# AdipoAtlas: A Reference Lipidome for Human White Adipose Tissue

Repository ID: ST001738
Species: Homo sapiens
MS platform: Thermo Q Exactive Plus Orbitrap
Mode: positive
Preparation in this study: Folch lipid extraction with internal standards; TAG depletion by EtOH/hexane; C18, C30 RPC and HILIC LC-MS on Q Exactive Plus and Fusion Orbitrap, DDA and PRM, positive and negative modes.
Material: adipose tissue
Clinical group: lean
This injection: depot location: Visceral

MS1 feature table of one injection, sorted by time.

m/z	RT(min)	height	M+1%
1057.791	8.49	2.5e5	-
611.390	8.49	2.3e5	-
594.486	8.50	7.1e5	-
544.851	8.50	4.3e5	-
1050.748	8.50	2.6e5	64
289.660	8.50	2.5e5	-
284.177	8.51	6.8e5	43
280.655	8.51	5.2e5	25
587.453	8.51	3.6e5	32
567.355	8.52	1.7e6	26
560.312	8.52	9.5e5	-
603.059	8.53	4.2e5	-
528.840	8.53	2.7e5	50
214.085	8.54	6.0e5	-
592.470	8.54	5.5e5	33
510.356	8.55	2.3e6	26
175.985	8.55	8.7e5	-
1070.714	8.55	2.9e5	46
575.843	8.55	2.5e5	-
548.875	8.55	2.5e5	-
344.280	8.55	1.1e6	15
214.095	8.55	5.0e5	-
214.085	8.55	5.0e5	-
342.264	8.55	4.3e5	-
459.268	8.55	3.1e5	-
530.281	8.55	2.7e5	22
165.051	8.56	2.6e6	-
528.338	8.56	4.9e5	27
200.997	8.57	2.3e6	-
558.296	8.57	9.6e5	33
496.359	8.57	5.9e5	-
279.647	8.57	5.1e5	27
1046.714	8.57	5.0e5	59
508.340	8.57	4.0e5	-
618.308	8.58	3.1e5	35
566.454	8.58	3.0e5	-
603.728	8.58	2.7e5	-
468.309	8.59	5.1e5	27
214.095	8.60	4.4e5	-
531.843	8.60	2.9e5	36
277.154	8.60	2.4e5	-
607.373	8.61	1.3e6	-
1037.655	8.61	7.4e5	67
184.073	8.61	6.7e5	-
765.988	8.61	3.4e5	41
527.314	8.61	3.1e5	64
1013.654	8.61	2.6e6	55
594.308	8.61	1.1e6	31
515.314	8.61	8.1e5	88
991.672	8.61	7.0e5	45
554.393	8.61	6.5e5	25
267.647	8.61	6.0e5	28
603.394	8.61	4.9e5	-
578.330	8.61	4.0e5	25
762.979	8.61	3.1e5	69
288.160	8.61	3.1e5	21
564.439	8.61	2.7e5	33
314.020	8.61	2.5e5	-
276.652	8.62	7.4e5	-
478.330	8.62	3.2e5	42
507.325	8.62	2.9e5	65
297.166	8.62	2.5e5	37
766.490	8.63	2.7e5	52
526.305	8.63	2.5e5	50
535.300	8.64	8.2e5	-
228.069	8.64	5.3e5	-
214.095	8.65	4.3e5	-
158.973	8.66	8.9e5	-
159.970	8.68	1.3e6	-
200.997	8.69	2.2e6	-
562.344	8.69	1.6e6	54
516.307	8.69	1.2e6	29
504.306	8.69	8.2e5	30
532.280	8.69	3.0e5	30
632.410	8.69	2.8e5	74
165.051	8.70	2.4e6	-
280.092	8.70	3.2e5	-
180.979	8.71	1.1e6	-
214.084	8.72	6.1e5	-
158.154	8.74	6.5e5	-
214.096	8.75	3.3e5	-
468.309	8.79	2.0e6	25
258.110	8.80	1.3e6	-
432.244	8.80	3.7e5	20
316.249	8.82	1.1e6	21
154.059	8.83	1.4e6	4
530.281	8.86	1.4e6	-
510.392	8.86	1.3e6	25
170.033	8.86	6.8e5	-
166.086	8.87	3.7e5	-
550.352	8.87	4.7e5	21
531.285	8.88	3.3e5	-
165.051	8.89	2.6e6	-
200.997	8.89	2.1e6	-
535.237	8.89	2.6e5	22
550.853	8.90	2.9e5	35
158.013	8.91	1.6e6	-
200.997	8.93	2.0e6	-
442.353	8.93	2.6e5	31
451.215	8.93	8.8e5	24
474.291	8.93	4.3e5	24
617.735	8.93	3.1e5	-
424.933	8.95	2.3e5	-
329.317	8.96	2.4e5	-
618.069	8.97	3.2e5	-
165.051	9.00	2.3e6	-
158.154	9.01	6.4e5	-
504.343	9.01	2.4e5	25
180.979	9.04	9.8e5	-
165.051	9.10	2.4e6	-
718.550	9.11	1.2e6	41
584.357	9.15	1.8e6	56
165.051	9.16	2.6e6	15
288.217	9.16	7.1e5	-
651.901	9.19	4.0e5	-
165.051	9.22	2.6e6	-
200.997	9.22	2.3e6	-
629.888	9.25	4.0e5	-
301.285	9.26	9.0e5	18
171.149	9.28	4.9e5	-
159.031	9.28	3.7e5	-
572.866	9.29	2.9e5	-
632.745	9.31	2.3e5	-
165.051	9.33	2.4e6	-
574.308	9.33	1.1e6	25
159.970	9.38	1.3e6	-
651.399	9.38	1.1e6	-
286.202	9.38	2.3e5	17
572.365	9.39	4.3e5	32
495.242	9.39	3.4e5	29
171.149	9.40	5.4e5	-
165.051	9.41	2.5e6	-
210.059	9.41	8.7e5	-
518.318	9.42	2.3e5	21
211.013	9.43	6.8e5	-
212.074	9.44	1.5e6	-
158.973	9.44	8.7e5	-
214.085	9.44	6.4e5	-
463.768	9.44	3.3e5	-
200.997	9.45	2.0e6	-
439.609	9.46	4.7e5	66
165.051	9.47	2.5e6	-
200.997	9.48	2.1e6	-
606.872	9.48	1.2e6	13
165.051	9.52	2.4e6	-
606.370	9.52	1.9e6	22
189.074	9.54	2.9e5	-
594.880	9.55	3.2e5	-
485.781	9.62	3.1e5	-
260.186	9.65	6.3e5	14
211.013	9.67	6.6e5	-
212.074	9.70	1.4e6	-
594.378	9.72	4.9e5	-
481.281	9.72	4.1e5	53
158.154	9.73	6.3e5	-
180.979	9.74	8.6e5	-
165.051	9.77	2.6e6	-
200.997	9.78	2.1e6	-
454.284	9.78	7.8e5	-
673.914	9.78	3.6e5	-
211.013	9.83	6.5e5	7
241.204	9.85	2.5e5	38
165.051	9.86	2.5e6	-
618.334	9.86	8.6e5	29
628.383	9.88	1.8e6	26
454.953	9.89	2.4e5	-
255.227	9.96	1.4e6	11
180.979	9.96	7.8e5	-
159.031	9.96	3.0e5	-
628.885	9.97	1.2e6	17
246.170	10.00	4.8e5	16
200.997	10.03	2.0e6	-
158.973	10.03	8.3e5	-
616.391	10.03	5.0e5	66
211.013	10.04	7.0e5	-
454.619	10.05	6.1e5	-
673.412	10.06	9.5e5	-
200.997	10.11	2.0e6	-
507.794	10.11	3.9e5	-
214.095	10.13	4.1e5	-
238.943	10.13	2.4e5	-
695.927	10.14	2.4e5	-
165.051	10.15	2.6e6	-
210.059	10.16	8.3e5	-
469.294	10.17	7.8e5	49
200.997	10.20	2.1e6	-
180.979	10.21	8.0e5	-
200.997	10.23	2.0e6	-
468.960	10.23	1.2e6	-
578.339	10.27	1.9e6	27
212.074	10.27	1.6e6	-
662.360	10.29	5.6e5	-
331.683	10.29	2.6e5	27
159.031	10.31	3.2e5	-
340.197	10.32	5.1e5	31
650.396	10.34	1.8e6	29
165.051	10.35	2.8e6	-
638.404	10.35	6.4e5	26
235.173	10.36	8.2e5	13
232.155	10.37	4.5e5	13
